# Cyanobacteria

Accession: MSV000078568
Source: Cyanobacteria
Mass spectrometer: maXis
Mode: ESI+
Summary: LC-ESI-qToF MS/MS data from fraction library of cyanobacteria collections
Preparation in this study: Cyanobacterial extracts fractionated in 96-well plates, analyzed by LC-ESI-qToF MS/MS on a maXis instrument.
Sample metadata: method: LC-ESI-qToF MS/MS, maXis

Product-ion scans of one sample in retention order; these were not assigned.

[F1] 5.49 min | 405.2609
peak_list <- data.frame(productMz = c(405.260, 293.134, 274.154, 246.123, 155.065, 261.815, 402.273, 387.698, 402.161, 387.048, 271.073, 324.049, 402.325, 199.097),
  h = c(100, 4, 3, 2, 2, 2, 2, 2, 2, 2, 2, 2, 2, 2))

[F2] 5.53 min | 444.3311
peak_list <- data.frame(productMz = c(315.181, 427.306, 428.307, 444.334, 316.182, 365.140, 442.250, 233.192, 441.219, 133.086, 424.175, 371.165, 227.125, 277.214),
  h = c(100, 75, 32, 21, 21, 15, 11, 11, 10, 8, 6, 6, 6, 6))

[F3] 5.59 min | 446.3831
peak_list <- data.frame(productMz = c(446.384, 315.181, 427.303, 383.151, 444.327, 406.175, 144.103, 401.162, 428.305, 405.198, 337.160, 103.060, 365.147, 443.952),
  h = c(100, 2, 1, 1, 1, 1, 1, 1, 1, 1, 1, 1, 1, 1))

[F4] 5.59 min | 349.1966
peak_list <- data.frame(productMz = c(349.195, 250.098, 291.179, 145.061, 191.130, 280.143, 275.172, 165.091, 308.879, 200.106, 263.092, 293.240, 304.216, 184.089),
  h = c(100, 9, 9, 9, 7, 7, 7, 7, 7, 7, 7, 7, 7, 6))

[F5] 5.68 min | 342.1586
peak_list <- data.frame(productMz = c(342.159, 340.187, 185.095, 325.222, 309.176, 327.192, 327.220, 324.303, 147.115, 211.046, 206.068, 232.168, 283.260, 239.072),
  h = c(100, 5, 5, 4, 4, 4, 3, 3, 3, 3, 3, 3, 3, 3))

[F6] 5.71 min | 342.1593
peak_list <- data.frame(productMz = c(342.160, 299.166, 340.182, 279.287, 325.211, 338.842, 326.215, 283.276, 324.170, 253.091, 327.223, 223.153, 249.834, 281.150),
  h = c(100, 3, 2, 2, 2, 2, 2, 1, 1, 1, 1, 1, 1, 1))

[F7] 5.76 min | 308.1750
peak_list <- data.frame(productMz = c(308.174, 293.155, 221.062, 306.208, 175.109, 249.087, 266.080, 186.141, 197.161, 189.088, 189.170, 161.060, 231.135, 137.091),
  h = c(100, 22, 10, 8, 8, 8, 6, 6, 6, 5, 5, 5, 5, 5))

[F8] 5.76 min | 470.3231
peak_list <- data.frame(productMz = c(470.322, 468.368, 381.287, 382.303, 442.184, 379.101, 295.083, 192.862, 307.156, 371.164, 159.114, 452.316, 287.144, 344.145),
  h = c(100, 47, 33, 12, 11, 11, 10, 9, 8, 8, 8, 8, 8, 8))

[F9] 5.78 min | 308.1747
peak_list <- data.frame(productMz = c(308.175, 293.158, 306.210, 246.159, 306.169, 245.149, 261.088, 265.144, 179.063, 249.186, 276.209, 305.217, 264.964, 306.242),
  h = c(100, 18, 6, 4, 3, 3, 2, 2, 2, 2, 2, 2, 2, 2))

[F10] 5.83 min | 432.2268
peak_list <- data.frame(productMz = c(432.228, 321.237, 226.949, 430.326, 349.099, 345.428, 384.148, 402.680, 155.102, 252.120, 375.718, 430.282, 245.084, 229.115),
  h = c(100, 4, 3, 3, 3, 3, 2, 2, 2, 2, 2, 2, 2, 2))

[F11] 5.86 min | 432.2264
peak_list <- data.frame(productMz = c(432.228, 158.963, 321.240, 375.040, 258.064, 218.775, 206.260, 406.223, 403.220, 267.221, 392.187, 121.102, 430.327, 253.050),
  h = c(100, 2, 1, 1, 1, 1, 1, 1, 1, 1, 1, 1, 1, 1))

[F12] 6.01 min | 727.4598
peak_list <- data.frame(productMz = c(727.458, 113.058, 150.070, 314.292, 440.858, 390.127, 420.179, 474.172, 665.184, 335.184, 343.226, 388.027, 566.992, 647.188),
  h = c(100, 11, 10, 10, 10, 9, 9, 9, 9, 9, 8, 8, 8, 8))
